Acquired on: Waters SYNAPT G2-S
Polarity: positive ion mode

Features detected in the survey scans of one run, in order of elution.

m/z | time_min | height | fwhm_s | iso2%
171.146 | 4.40 | 2.4e2 | 5 | -
562.604 | 4.43 | 2.8e2 | 5 | -
142.034 | 4.43 | 2.3e2 | 3 | -
157.975 | 4.44 | 2.5e2 | 5 | -
384.565 | 4.45 | 2.6e2 | 14 | -
83.999 | 4.47 | 1.9e2 | 5 | -
507.999 | 4.47 | 1.5e2 | 19 | -
426.578 | 4.48 | 1.1e2 | 4 | -
171.150 | 4.49 | 2.0e2 | 6 | -
161.096 | 4.49 | 1.0e2 | 14 | -
158.011 | 4.51 | 1.9e2 | 7 | -
177.130 | 4.51 | 1.1e2 | 4 | -
301.077 | 4.51 | 7.3e1 | 5 | -
157.043 | 4.54 | 2.3e2 | 5 | -
159.059 | 4.54 | 1.8e2 | 5 | -
128.952 | 4.55 | 3.3e2 | 4 | -
348.069 | 4.55 | 2.0e2 | 2 | -
508.006 | 4.56 | 1.2e2 | 4 | -
187.145 | 4.57 | 2.1e2 | 8 | -
134.943 | 4.57 | 7.3e1 | 6 | -
149.023 | 4.57 | 3.3e2 | 7 | -
384.560 | 4.57 | 2.0e2 | 3 | -
130.932 | 4.57 | 1.2e2 | 15 | -
84.995 | 4.57 | 9.1e1 | 7 | -
240.986 | 4.58 | 3.2e2 | 5 | -
197.131 | 4.58 | 1.1e2 | 4 | -
217.104 | 4.59 | 2.9e2 | 7 | -
562.591 | 4.59 | 9.5e1 | 6 | -
767.116 | 4.60 | 3.0e2 | 4 | -
161.095 | 4.60 | 2.0e2 | 6 | -
156.075 | 4.61 | 1.7e2 | 8 | -
105.034 | 4.61 | 1.4e2 | 10 | -
122.060 | 4.61 | 9.4e1 | 7 | -
158.013 | 4.64 | 2.9e2 | 5 | -
99.979 | 4.64 | 1.8e2 | 6 | -
170.128 | 4.66 | 3.5e2 | 4 | -
101.008 | 4.66 | 1.7e2 | 6 | -
301.074 | 4.66 | 1.4e2 | 5 | -
767.108 | 4.67 | 3.1e2 | 5 | -
384.564 | 4.67 | 1.9e2 | 4 | -
217.100 | 4.67 | 1.1e2 | 6 | -
689.154 | 4.68 | 1.6e2 | 7 | -
150.111 | 4.69 | 2.7e2 | 7 | -
126.021 | 4.69 | 2.1e2 | 5 | -
136.930 | 4.69 | 2.1e2 | 2 | -
262.981 | 4.69 | 9.2e1 | 5 | -
112.922 | 4.70 | 1.9e2 | 9 | -
170.095 | 4.71 | 2.2e2 | 6 | -
84.995 | 4.71 | 1.4e2 | 4 | -
768.111 | 4.72 | 3.1e2 | 6 | -
261.124 | 4.72 | 1.1e2 | 9 | -
553.600 | 4.73 | 3.4e2 | 4 | -
564.589 | 4.73 | 1.2e2 | 4 | -
157.042 | 4.73 | 2.3e2 | 3 | -
802.137 | 4.73 | 1.3e2 | 4 | -
365.107 | 4.73 | 1.2e2 | 7 | -
152.059 | 4.76 | 6.3e1 | 4 | -
125.025 | 4.77 | 1.9e2 | 15 | -
508.000 | 4.77 | 1.4e2 | 4 | -
214.955 | 4.78 | 3.0e2 | 3 | -
767.609 | 4.79 | 1.4e2 | 7 | -
182.190 | 4.80 | 1.8e2 | 7 | -
211.144 | 4.80 | 1.1e2 | 10 | -
281.099 | 4.81 | 1.5e2 | 6 | -
104.993 | 4.81 | 1.4e2 | 18 | -
172.942 | 4.81 | 1.9e2 | 5 | -
338.965 | 4.81 | 1.9e2 | 4 | -
768.121 | 4.81 | 1.8e2 | 5 | -
101.007 | 4.81 | 1.4e2 | 6 | -
154.122 | 4.84 | 1.2e2 | 4 | -
164.128 | 4.84 | 9.8e1 | 10 | -
84.995 | 4.85 | 1.6e2 | 4 | -
142.034 | 4.86 | 2.0e2 | 6 | -
195.120 | 4.87 | 1.9e2 | 6 | -
407.968 | 4.89 | 3.7e2 | 6 | -
217.104 | 4.92 | 3.1e2 | 4 | -
136.931 | 4.92 | 1.5e2 | 8 | -
84.995 | 4.93 | 1.8e2 | 8 | -
301.075 | 4.93 | 1.2e2 | 5 | -
206.137 | 4.94 | 1.9e2 | 5 | -
154.124 | 4.94 | 1.2e2 | 7 | -
210.111 | 4.94 | 1.2e2 | 7 | -
180.977 | 4.95 | 2.1e2 | 4 | -
197.129 | 4.95 | 1.7e2 | 8 | -
240.988 | 4.97 | 2.4e2 | 3 | -
83.998 | 4.97 | 1.8e2 | 16 | -
170.126 | 4.97 | 1.5e2 | 10 | -
553.598 | 4.97 | 1.4e2 | 6 | -
401.023 | 4.99 | 2.3e2 | 6 | -
126.021 | 4.99 | 1.8e2 | 6 | -
161.097 | 4.99 | 1.6e2 | 12 | -
211.144 | 4.99 | 8.0e1 | 12 | -
399.143 | 5.00 | 2.5e2 | 7 | -
192.041 | 5.00 | 1.9e2 | 5 | -
365.105 | 5.00 | 6.1e1 | 9 | -
142.034 | 5.02 | 2.1e2 | 11 | -
150.112 | 5.06 | 3.1e2 | 7 | -
171.148 | 5.09 | 3.6e2 | 10 | -
240.985 | 5.09 | 2.2e2 | 5 | -
195.123 | 5.09 | 1.0e2 | 9 | -
177.127 | 5.10 | 1.7e2 | 5 | -
338.968 | 5.10 | 1.4e2 | 12 | -
125.026 | 5.12 | 3.4e2 | 5 | -
281.099 | 5.12 | 1.6e2 | 10 | -
407.967 | 5.14 | 2.4e2 | 3 | -
128.953 | 5.14 | 1.9e2 | 6 | -
139.051 | 5.15 | 8.6e1 | 6 | -
150.112 | 5.16 | 3.5e2 | 2 | -
101.009 | 5.16 | 1.4e2 | 10 | -
122.059 | 5.17 | 8.6e1 | 9 | -
102.968 | 5.18 | 2.9e2 | 10 | -
100.970 | 5.18 | 8.6e1 | 5 | -
769.125 | 5.18 | 7.1e1 | 6 | -
130.933 | 5.19 | 1.6e2 | 8 | -
149.023 | 5.20 | 2.6e2 | 8 | -
508.001 | 5.20 | 1.4e2 | 15 | -
264.060 | 5.20 | 1.2e2 | 12 | -
124.087 | 5.20 | 8.5e1 | 8 | -
342.094 | 5.20 | 2.3e2 | 6 | -
261.131 | 5.22 | 1.9e2 | 3 | -
278.906 | 5.22 | 9.9e1 | 6 | -
84.996 | 5.26 | 1.9e2 | 6 | -
158.013 | 5.26 | 1.7e2 | 12 | -
142.036 | 5.26 | 1.5e2 | 9 | -
197.128 | 5.26 | 1.5e2 | 5 | -
225.158 | 5.27 | 1.9e2 | 13 | -
195.121 | 5.27 | 1.7e2 | 6 | -
418.578 | 5.27 | 1.5e2 | 6 | -
219.056 | 5.27 | 1.2e2 | 11 | -
363.073 | 5.28 | 2.8e2 | 6 | -
157.133 | 5.28 | 1.4e2 | 3 | -
236.896 | 5.28 | 1.3e2 | 2 | -
100.971 | 5.28 | 5.4e1 | 3 | -
133.085 | 5.29 | 1.8e2 | 8 | -
217.104 | 5.29 | 1.6e2 | 8 | -
132.101 | 5.29 | 1.4e2 | 18 | -
206.138 | 5.30 | 1.1e2 | 4 | -
164.129 | 5.30 | 9.2e1 | 5 | -
769.127 | 5.31 | 8.6e1 | 5 | -
240.986 | 5.32 | 3.1e2 | 11 | -
150.113 | 5.32 | 2.6e2 | 5 | -
836.147 | 5.32 | 1.3e2 | 3 | -
281.101 | 5.34 | 1.6e2 | 6 | -
239.148 | 5.34 | 1.4e2 | 8 | -
161.095 | 5.34 | 1.0e2 | 4 | -
391.279 | 5.34 | 8.6e1 | 4 | -
170.095 | 5.35 | 2.5e2 | 4 | -
433.604 | 5.35 | 1.1e2 | 6 | -
384.562 | 5.36 | 2.7e2 | 9 | -
149.023 | 5.38 | 3.4e2 | 4 | -
84.995 | 5.38 | 1.5e2 | 5 | -
227.083 | 5.38 | 1.1e2 | 5 | -
97.992 | 5.38 | 1.0e2 | 6 | -
508.000 | 5.38 | 2.3e2 | 4 | -
159.059 | 5.38 | 1.2e2 | 7 | -
172.944 | 5.39 | 3.4e2 | 5 | -
836.143 | 5.39 | 3.2e2 | 4 | -
261.131 | 5.40 | 2.8e2 | 7 | -
139.123 | 5.40 | 2.4e2 | 3 | -
104.992 | 5.40 | 1.2e2 | 7 | -
136.077 | 5.40 | 7.7e1 | 9 | -
225.160 | 5.41 | 1.7e2 | 4 | -
89.060 | 5.41 | 8.5e1 | 3 | -
112.922 | 5.41 | 7.4e1 | 3 | -
126.022 | 5.42 | 2.0e2 | 13 | -
448.539 | 5.42 | 2.0e2 | 8 | -
183.112 | 5.43 | 3.4e2 | 27 | -
170.129 | 5.43 | 3.0e2 | 7 | -
384.566 | 5.43 | 1.8e2 | 7 | -
197.126 | 5.43 | 1.5e2 | 5 | -
125.024 | 5.43 | 1.5e2 | 10 | -
187.144 | 5.43 | 1.3e2 | 7 | -
329.149 | 5.43 | 9.7e1 | 8 | -
419.076 | 5.44 | 2.0e2 | 7 | -
182.189 | 5.44 | 1.8e2 | 9 | -
157.974 | 5.44 | 1.7e2 | 8 | -
252.165 | 5.44 | 5.9e1 | 7 | -
836.141 | 5.47 | 3.7e2 | 6 | -
83.998 | 5.47 | 1.4e2 | 6 | -
161.096 | 5.49 | 1.6e2 | 22 | -
154.120 | 5.50 | 1.8e2 | 9 | -
187.125 | 5.50 | 1.4e2 | 6 | -
437.546 | 5.51 | 1.6e2 | 10 | -
154.932 | 5.51 | 9.9e1 | 10 | -
341.094 | 5.52 | 2.3e2 | 7 | -
217.104 | 5.52 | 2.2e2 | 6 | -
143.119 | 5.52 | 1.1e2 | 8 | -
121.038 | 5.52 | 1.0e2 | 3 | -
129.100 | 5.52 | 7.6e1 | 6 | -
384.560 | 5.54 | 3.1e2 | 3 | -
768.121 | 5.54 | 2.5e2 | 4 | -
301.074 | 5.56 | 1.2e2 | 5 | -
219.057 | 5.57 | 7.7e1 | 9 | -
261.126 | 5.57 | 2.4e2 | 8 | -
128.954 | 5.59 | 2.3e2 | 13 | -
418.572 | 5.59 | 3.7e2 | 4 | -
198.159 | 5.59 | 2.4e2 | 12 | -
240.984 | 5.60 | 1.4e2 | 7 | -
101.009 | 5.60 | 1.4e2 | 13 | -
171.149 | 5.62 | 2.5e2 | 6 | -
419.080 | 5.62 | 1.2e2 | 3 | -
104.992 | 5.62 | 1.1e2 | 9 | -
227.082 | 5.62 | 9.3e1 | 5 | -
193.134 | 5.63 | 1.5e2 | 5 | -
197.125 | 5.64 | 1.5e2 | 7 | -
338.967 | 5.64 | 1.4e2 | 11 | -
170.094 | 5.68 | 9.5e1 | 10 | -
129.101 | 5.68 | 7.2e1 | 6 | -
193.129 | 5.70 | 1.6e2 | 12 | -
133.086 | 5.71 | 1.1e2 | 5 | -
163.038 | 5.73 | 1.0e2 | 5 | -
334.221 | 5.74 | 2.8e2 | 4 | -
838.159 | 5.74 | 1.9e2 | 12 | -
139.048 | 5.74 | 1.0e2 | 2 | -
149.023 | 5.75 | 2.9e2 | 2 | -
305.152 | 5.75 | 2.1e2 | 5 | -
84.996 | 5.75 | 1.6e2 | 4 | -
187.127 | 5.75 | 1.1e2 | 4 | -
419.583 | 5.76 | 2.6e2 | 9 | -
142.034 | 5.76 | 9.6e1 | 12 | -
429.231 | 5.76 | 6.0e1 | 4 | -
261.124 | 5.77 | 3.0e2 | 8 | -
157.973 | 5.77 | 1.2e2 | 15 | -
121.039 | 5.77 | 8.1e1 | 11 | -
305.158 | 5.78 | 3.2e2 | 6 | -
136.931 | 5.78 | 2.1e2 | 12 | -
341.090 | 5.80 | 2.0e2 | 3 | -
340.225 | 5.80 | 1.2e2 | 7 | -
384.565 | 5.81 | 3.0e2 | 8 | -
139.122 | 5.81 | 2.8e2 | 13 | -
130.933 | 5.81 | 1.0e2 | 10 | -
339.221 | 5.82 | 2.1e2 | 3 | -
183.112 | 5.83 | 2.9e2 | 18 | -
170.095 | 5.83 | 1.3e2 | 5 | -
150.112 | 5.84 | 2.9e2 | 7 | -
268.143 | 5.84 | 2.0e2 | 5 | -
149.022 | 5.85 | 1.9e2 | 14 | -
418.576 | 5.85 | 1.1e2 | 9 | -
301.072 | 5.85 | 8.0e1 | 5 | -
133.086 | 5.89 | 1.7e2 | 12 | -
240.986 | 5.89 | 2.1e2 | 8 | -
182.189 | 5.89 | 1.7e2 | 15 | -
132.101 | 5.89 | 1.2e2 | 11 | -
197.128 | 5.90 | 1.6e2 | 17 | -
84.995 | 5.91 | 1.5e2 | 10 | -
89.059 | 5.91 | 1.2e2 | 3 | -
261.124 | 5.92 | 2.0e2 | 5 | -
193.129 | 5.93 | 2.1e2 | 6 | -
419.585 | 5.94 | 2.0e2 | 4 | -
338.967 | 5.94 | 1.5e2 | 7 | -
413.264 | 5.94 | 9.8e1 | 4 | -
219.056 | 5.94 | 9.7e1 | 5 | -
239.175 | 5.95 | 1.4e2 | 9 | -
126.022 | 5.96 | 2.2e2 | 12 | -
154.977 | 5.96 | 1.2e2 | 12 | -
214.953 | 5.97 | 3.0e2 | 9 | -
384.559 | 5.98 | 3.5e2 | 11 | -
305.159 | 5.98 | 2.0e2 | 4 | -
154.122 | 5.98 | 1.8e2 | 15 | -
158.012 | 5.99 | 2.0e2 | 14 | -
429.238 | 5.99 | 1.2e2 | 5 | -
83.999 | 5.99 | 8.6e1 | 5 | -
204.939 | 5.99 | 7.1e1 | 4 | -
339.228 | 6.00 | 2.0e2 | 5 | -
467.612 | 6.00 | 1.9e2 | 5 | -
129.103 | 6.00 | 1.4e2 | 5 | -
199.180 | 6.01 | 1.2e2 | 4 | -
177.126 | 6.02 | 1.6e2 | 8 | -
172.944 | 6.05 | 1.7e2 | 6 | -
413.265 | 6.05 | 1.2e2 | 10 | -
100.971 | 6.05 | 8.7e1 | 9 | -
101.007 | 6.06 | 9.4e1 | 10 | -
99.978 | 6.10 | 2.8e2 | 5 | -
139.122 | 6.11 | 3.4e2 | 4 | -
349.183 | 6.11 | 2.4e2 | 3 | -
507.999 | 6.11 | 2.3e2 | 9 | -
159.056 | 6.11 | 1.2e2 | 6 | -
164.128 | 6.11 | 1.1e2 | 8 | -
261.127 | 6.13 | 2.6e2 | 14 | -
121.039 | 6.13 | 1.2e2 | 10 | -
157.044 | 6.14 | 1.2e2 | 12 | -
136.932 | 6.15 | 2.1e2 | 5 | -
281.097 | 6.15 | 1.1e2 | 10 | -
192.158 | 6.15 | 1.0e2 | 5 | -
338.965 | 6.17 | 1.6e2 | 4 | -
128.953 | 6.18 | 3.0e2 | 10 | -
111.091 | 6.18 | 3.0e2 | 7 | -
769.119 | 6.18 | 2.5e2 | 7 | -
142.035 | 6.18 | 1.5e2 | 10 | -
83.049 | 6.19 | 3.0e2 | 4 | -
102.968 | 6.20 | 2.2e2 | 11 | -
262.982 | 6.20 | 1.1e2 | 6 | -
240.987 | 6.22 | 2.2e2 | 5 | -
154.976 | 6.22 | 1.1e2 | 8 | -
170.127 | 6.24 | 2.4e2 | 3 | -
82.999 | 6.25 | 2.6e2 | 4 | -
272.204 | 6.25 | 2.5e2 | 9 | -
197.129 | 6.25 | 2.4e2 | 4 | -
418.575 | 6.25 | 2.4e2 | 3 | -
158.012 | 6.25 | 2.3e2 | 2 | -
161.097 | 6.25 | 9.8e1 | 4 | -
170.094 | 6.26 | 9.2e1 | 3 | -
257.970 | 6.26 | 8.2e1 | 5 | -
199.181 | 6.27 | 1.6e2 | 8 | -
182.189 | 6.27 | 1.6e2 | 9 | -
769.126 | 6.30 | 1.5e2 | 5 | -
132.102 | 6.32 | 1.9e2 | 9 | -
507.998 | 6.32 | 1.6e2 | 10 | -
164.129 | 6.32 | 1.1e2 | 6 | -
183.112 | 6.33 | 2.8e2 | 5 | -
413.266 | 6.33 | 1.6e2 | 7 | -
312.224 | 6.34 | 2.3e2 | 7 | -
253.192 | 6.34 | 1.6e2 | 5 | -
312.229 | 6.35 | 2.6e2 | 8 | -
354.237 | 6.35 | 2.3e2 | 12 | -
287.078 | 6.35 | 1.6e2 | 4 | -
101.008 | 6.35 | 1.4e2 | 4 | -
187.126 | 6.35 | 1.2e2 | 12 | -
159.969 | 6.35 | 9.9e1 | 5 | -
139.122 | 6.38 | 2.2e2 | 4 | -
156.077 | 6.38 | 1.4e2 | 8 | -
1034.374 | 6.38 | 7.1e1 | 4 | -
334.221 | 6.40 | 1.0e2 | 9 | -
104.992 | 6.40 | 9.5e1 | 5 | -
187.143 | 6.41 | 2.5e2 | 15 | -
214.955 | 6.41 | 1.7e2 | 7 | -
172.943 | 6.41 | 1.8e2 | 10 | -
413.266 | 6.41 | 1.6e2 | 3 | -
154.977 | 6.41 | 1.6e2 | 5 | -
388.252 | 6.43 | 2.2e2 | 6 | -
384.565 | 6.44 | 2.6e2 | 8 | -
158.013 | 6.44 | 1.3e2 | 3 | -
83.999 | 6.44 | 1.1e2 | 24 | -
428.038 | 6.45 | 3.0e2 | 10 | -
261.124 | 6.45 | 2.3e2 | 5 | -
508.005 | 6.45 | 1.5e2 | 11 | -
578.335 | 6.45 | 9.5e1 | 4 | -
301.074 | 6.46 | 1.3e2 | 9 | -
150.114 | 6.47 | 3.4e2 | 5 | -
126.022 | 6.47 | 1.3e2 | 23 | -
271.197 | 6.50 | 3.1e2 | 8 | -
287.079 | 6.51 | 2.2e2 | 8 | -
768.126 | 6.51 | 2.0e2 | 10 | -
312.226 | 6.52 | 2.4e2 | 7 | -
125.026 | 6.52 | 2.4e2 | 8 | -
349.186 | 6.52 | 1.7e2 | 8 | -
769.118 | 6.52 | 1.4e2 | 9 | -
210.111 | 6.52 | 1.0e2 | 6 | -
177.126 | 6.52 | 1.0e2 | 16 | -
150.112 | 6.55 | 3.4e2 | 25 | -
426.591 | 6.55 | 2.4e2 | 7 | -
183.112 | 6.58 | 2.8e2 | 16 | -
254.943 | 6.58 | 1.2e2 | 8 | -
98.961 | 6.58 | 1.2e2 | 10 | -
124.086 | 6.58 | 1.0e2 | 11 | -
132.103 | 6.58 | 7.2e1 | 3 | -
380.115 | 6.58 | 6.9e1 | 5 | -
149.022 | 6.59 | 2.2e2 | 15 | -
161.095 | 6.59 | 9.7e1 | 4 | -
153.137 | 6.59 | 8.5e1 | 5 | -
261.126 | 6.60 | 2.0e2 | 3 | -
139.123 | 6.60 | 1.6e2 | 12 | -
327.197 | 6.60 | 9.7e1 | 7 | -
179.116 | 6.61 | 2.4e2 | 6 | -
197.127 | 6.61 | 1.4e2 | 14 | -
99.979 | 6.62 | 2.4e2 | 17 | -
116.986 | 6.62 | 1.2e2 | 4 | -
170.094 | 6.64 | 1.6e2 | 8 | -
142.036 | 6.64 | 1.6e2 | 4 | -
215.124 | 6.64 | 8.8e1 | 7 | -
157.974 | 6.65 | 1.4e2 | 4 | -
170.131 | 6.66 | 1.6e2 | 7 | -
214.953 | 6.68 | 2.6e2 | 24 | -
380.113 | 6.68 | 1.3e2 | 3 | -
101.009 | 6.72 | 1.4e2 | 6 | -
139.123 | 6.72 | 2.4e2 | 8 | -
187.144 | 6.72 | 1.9e2 | 7 | -
261.129 | 6.72 | 1.5e2 | 10 | -
172.943 | 6.76 | 2.1e2 | 4 | -
193.133 | 6.76 | 1.5e2 | 9 | -
133.086 | 6.76 | 7.3e1 | 5 | -
159.968 | 6.76 | 7.2e1 | 7 | -
111.092 | 6.78 | 3.7e2 | 12 | -
428.030 | 6.78 | 2.2e2 | 9 | -
158.012 | 6.78 | 1.4e2 | 6 | -
380.116 | 6.79 | 1.6e2 | 5 | -
210.112 | 6.79 | 1.4e2 | 9 | -
134.942 | 6.79 | 8.2e1 | 5 | -
759.221 | 6.81 | 7.8e1 | 6 | -
159.059 | 6.82 | 1.6e2 | 11 | -
179.118 | 6.84 | 1.2e2 | 9 | -
59.060 | 6.84 | 9.9e1 | 10 | -
84.995 | 6.85 | 1.3e2 | 10 | -
182.191 | 6.88 | 1.8e2 | 16 | -
172.942 | 6.89 | 2.1e2 | 6 | -
327.192 | 6.89 | 1.6e2 | 7 | -
429.236 | 6.89 | 8.5e1 | 6 | -
132.101 | 6.94 | 1.9e2 | 6 | -
126.021 | 6.94 | 1.5e2 | 8 | -
388.252 | 6.97 | 1.3e2 | 8 | -
